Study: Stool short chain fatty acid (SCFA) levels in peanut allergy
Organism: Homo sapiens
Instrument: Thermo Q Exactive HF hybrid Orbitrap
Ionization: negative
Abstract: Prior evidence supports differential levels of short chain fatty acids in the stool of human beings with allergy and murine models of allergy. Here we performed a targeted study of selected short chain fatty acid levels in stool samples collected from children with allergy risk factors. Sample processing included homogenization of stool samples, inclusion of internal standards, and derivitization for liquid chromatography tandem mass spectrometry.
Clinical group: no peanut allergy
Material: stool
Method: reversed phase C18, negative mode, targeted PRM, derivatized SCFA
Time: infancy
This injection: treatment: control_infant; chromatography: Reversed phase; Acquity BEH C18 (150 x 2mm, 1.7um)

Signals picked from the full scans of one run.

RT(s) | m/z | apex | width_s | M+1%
655 | 499.0207 | 8.9e3 | 3 | -
655 | 314.9887 | 2.8e4 | 4 | -
655 | 361.0499 | 9.4e3 | 2 | -
655 | 335.0540 | 7.6e3 | 2 | -
655 | 282.9499 | 9.9e3 | 6 | -
655 | 212.9972 | 9.4e3 | 4 | -
655 | 234.7615 | 8.8e3 | 7 | -
655 | 365.0609 | 7.5e3 | 2 | -
656 | 264.9347 | 8.3e3 | 7 | -
656 | 411.0260 | 7.8e3 | 4 | -
656 | 196.9466 | 7.0e3 | 3 | -
656 | 399.0464 | 8.8e3 | 4 | -
656 | 232.9351 | 7.1e3 | 2 | -
656 | 361.0638 | 2.1e4 | 3 | -
656 | 297.0475 | 1.7e4 | 2 | -
656 | 315.0583 | 1.2e4 | 2 | -
656 | 164.9280 | 9.0e3 | 3 | -
656 | 220.9842 | 8.3e3 | 3 | -
656 | 261.0003 | 7.4e3 | 2 | -
656 | 417.0572 | 7.0e3 | 2 | -
657 | 297.0370 | 7.7e3 | 3 | -
657 | 269.0531 | 1.9e4 | 3 | -
657 | 261.0160 | 7.9e3 | 4 | -
658 | 242.0338 | 9.8e3 | 2 | -
658 | 299.0168 | 9.2e3 | 2 | -
658 | 432.9919 | 8.8e3 | 3 | -
658 | 344.9793 | 8.6e3 | 4 | -
659 | 337.0093 | 8.8e3 | 3 | -
659 | 464.9997 | 7.7e3 | 4 | -
